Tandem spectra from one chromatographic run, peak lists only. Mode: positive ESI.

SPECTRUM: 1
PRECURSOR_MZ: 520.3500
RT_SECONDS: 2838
183.990:257;
460.233:41;
461.232:13;
501.389:60;
502.303:999;
503.315:124

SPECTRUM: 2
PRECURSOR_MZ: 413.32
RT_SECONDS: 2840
170.918:69;
188.966:105;
216.937:17;
218.969:21;
227.001:19;
276.926:12;
294.746:10;
301.057:999;
302.192:184;
344.730:56;
352.886:23;
354.980:14;
377.057:12;
395.342:23

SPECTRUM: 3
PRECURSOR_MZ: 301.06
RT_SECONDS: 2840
152.925:15;
154.019:19;
171.000:867;
172.043:16;
188.995:999;
189.855:110

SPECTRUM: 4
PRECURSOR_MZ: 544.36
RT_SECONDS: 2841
184.002:231;
185.085:16;
408.924:29;
474.680:12;
476.838:21;
483.271:10;
484.260:71;
485.232:45;
525.263:112;
526.334:999;
527.381:191

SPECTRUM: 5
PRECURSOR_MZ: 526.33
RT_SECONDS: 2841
143.021:23;
157.116:32;
163.000:32;
175.116:29;
180.970:999;
181.964:43;
185.171:33;
198.926:36;
203.211:36;
213.021:22;
235.033:49;
269.140:131;
467.275:213;
468.169:47

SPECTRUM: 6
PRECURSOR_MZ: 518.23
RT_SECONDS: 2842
183.996:228;
185.097:14;
380.851:26;
382.903:18;
390.690:24;
398.873:14;
400.884:19;
432.821:15;
448.776:40;
450.791:60;
459.181:985;
460.254:94;
500.260:999;
501.345:78

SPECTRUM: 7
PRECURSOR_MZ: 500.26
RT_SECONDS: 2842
144.980:17;
161.102:19;
162.823:30;
173.224:17;
175.037:30;
181.009:254;
243.033:138;
317.077:22;
431.763:32;
432.820:36;
441.203:999;
442.298:89;
448.940:14;
481.054:17

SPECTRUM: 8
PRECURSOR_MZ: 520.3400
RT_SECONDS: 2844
184.005:265;
460.236:36;
461.272:12;
501.539:108;
502.307:999;
503.269:143

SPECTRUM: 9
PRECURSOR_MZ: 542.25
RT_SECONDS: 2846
184.009:194;
404.799:29;
406.830:24;
414.780:26;
472.742:66;
473.902:19;
474.797:45;
481.321:13;
482.346:64;
483.214:714;
484.233:121;
523.007:14;
524.302:999;
525.218:118

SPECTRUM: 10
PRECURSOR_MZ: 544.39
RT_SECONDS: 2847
183.986:242;
185.109:14;
406.861:14;
408.812:37;
474.764:20;
476.865:29;
483.227:19;
484.267:87;
485.218:56;
486.193:10;
525.389:218;
526.312:999;
527.386:204

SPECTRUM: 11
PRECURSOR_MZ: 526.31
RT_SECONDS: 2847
156.977:38;
162.985:64;
165.964:27;
173.145:29;
175.154:31;
181.023:999;
182.110:60;
184.130:27;
185.204:45;
187.158:36;
235.127:59;
269.227:108;
467.248:369;
468.323:33

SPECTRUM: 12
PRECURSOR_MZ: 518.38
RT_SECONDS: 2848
183.952:260;
184.979:12;
382.759:13;
390.800:14;
400.870:11;
402.737:13;
448.897:14;
450.823:41;
458.153:17;
459.219:621;
460.387:114;
472.733:13;
500.215:999;
501.316:127

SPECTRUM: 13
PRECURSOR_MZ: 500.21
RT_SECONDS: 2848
146.967:15;
155.122:19;
163.016:61;
177.195:21;
180.958:256;
184.991:26;
189.238:19;
243.190:109;
317.382:22;
431.962:16;
432.791:15;
441.187:999;
442.249:105;
482.653:19

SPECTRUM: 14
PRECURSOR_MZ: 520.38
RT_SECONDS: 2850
184.065:239;
460.306:30;
501.276:74;
502.302:999;
503.327:193

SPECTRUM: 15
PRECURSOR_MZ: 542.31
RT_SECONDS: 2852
184.072:206;
404.839:36;
406.836:21;
414.845:23;
472.779:40;
474.717:37;
481.042:14;
482.372:59;
483.264:476;
484.243:97;
523.231:13;
524.300:999;
525.332:143

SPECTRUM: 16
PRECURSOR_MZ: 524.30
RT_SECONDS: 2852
155.033:57;
159.055:78;
162.911:71;
165.932:110;
169.112:55;
170.895:51;
180.984:999;
182.056:72;
187.080:31;
235.077:62;
266.939:40;
275.220:41;
465.354:201;
506.956:38

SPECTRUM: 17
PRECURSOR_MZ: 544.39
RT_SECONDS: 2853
184.048:258;
185.118:15;
406.912:13;
408.845:42;
474.862:25;
476.821:26;
483.160:28;
484.246:103;
485.203:33;
525.291:263;
526.294:999;
527.340:188

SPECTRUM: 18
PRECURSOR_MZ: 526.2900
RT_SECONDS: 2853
153.119:36;
155.066:30;
163.020:119;
166.100:34;
181.041:999;
181.999:108;
187.133:33;
188.190:34;
199.166:53;
203.158:42;
269.225:124;
270.303:38;
467.276:480;
468.277:48

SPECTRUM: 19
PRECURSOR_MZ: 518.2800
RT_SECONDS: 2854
183.966:242;
390.872:22;
448.687:12;
450.837:30;
456.929:12;
459.132:415;
460.132:46;
500.249:999;
501.311:77

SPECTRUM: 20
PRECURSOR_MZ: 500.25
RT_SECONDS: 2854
162.997:92;
165.929:15;
173.109:22;
178.990:16;
181.054:332;
201.090:18;
243.212:107;
244.275:19;
261.124:27;
384.141:24;
411.441:12;
419.788:21;
441.269:999;
442.313:59

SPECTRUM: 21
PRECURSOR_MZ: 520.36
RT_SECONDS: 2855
184.024:228;
185.172:12;
460.273:27;
501.428:144;
502.323:999;
503.290:118

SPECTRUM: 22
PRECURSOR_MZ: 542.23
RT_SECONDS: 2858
184.070:188;
404.831:27;
414.800:15;
472.740:38;
474.772:23;
481.058:14;
482.332:69;
483.251:381;
484.263:48;
524.254:999;
525.278:99

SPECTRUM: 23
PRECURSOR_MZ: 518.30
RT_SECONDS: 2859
183.997:245;
382.786:11;
390.719:15;
448.826:12;
450.708:25;
459.176:273;
460.176:49;
500.251:999;
501.286:84

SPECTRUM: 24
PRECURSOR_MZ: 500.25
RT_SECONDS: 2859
145.125:21;
154.948:12;
159.056:12;
162.965:51;
166.053:29;
173.097:35;
181.034:245;
186.990:23;
243.216:108;
261.249:21;
305.216:30;
441.195:999;
442.204:92;
454.004:13

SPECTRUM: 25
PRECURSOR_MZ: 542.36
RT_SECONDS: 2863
184.048:222;
404.703:28;
414.875:11;
472.811:28;
474.779:20;
481.239:14;
483.112:340;
484.194:70;
524.302:999;
525.241:196

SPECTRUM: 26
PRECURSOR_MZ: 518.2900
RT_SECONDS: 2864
183.962:203;
450.921:10;
459.222:154;
460.295:27;
500.232:999;
501.306:88

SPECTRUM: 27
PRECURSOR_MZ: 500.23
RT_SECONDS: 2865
149.051:18;
162.863:50;
173.069:22;
180.966:261;
185.041:11;
243.170:84;
261.136:14;
269.306:24;
305.381:28;
317.157:12;
441.252:999;
442.199:100

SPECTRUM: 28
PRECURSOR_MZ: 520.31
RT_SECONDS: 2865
184.000:250;
185.038:16;
450.875:17;
451.949:10;
460.145:20;
461.118:10;
501.365:247;
502.346:999;
503.311:118

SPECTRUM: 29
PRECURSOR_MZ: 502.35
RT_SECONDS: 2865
163.037:56;
165.899:26;
181.001:52;
244.102:21;
263.137:17;
280.964:15;
289.227:14;
307.106:30;
308.299:10;
319.296:13;
442.094:135;
443.238:999;
444.175:104

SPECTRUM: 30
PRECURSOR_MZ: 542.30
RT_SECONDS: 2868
184.061:195;
185.066:13;
404.796:27;
406.891:14;
472.774:29;
474.775:22;
481.685:11;
482.437:55;
483.277:220;
484.296:53;
524.273:999;
525.358:179

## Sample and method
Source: Picocystis sp.
Mass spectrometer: LTQ XL
Preparation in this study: Total lipid extracts of phytoplankton cultures analysed by LC-MS on an LTQ XL in positive ion mode.
Strain: SENEW1
Extract: total lipid extract
Method: LTQ XL, positive mode
Title: Eukaryotic marine phytoplankton cultures total lipid extracts positive mode
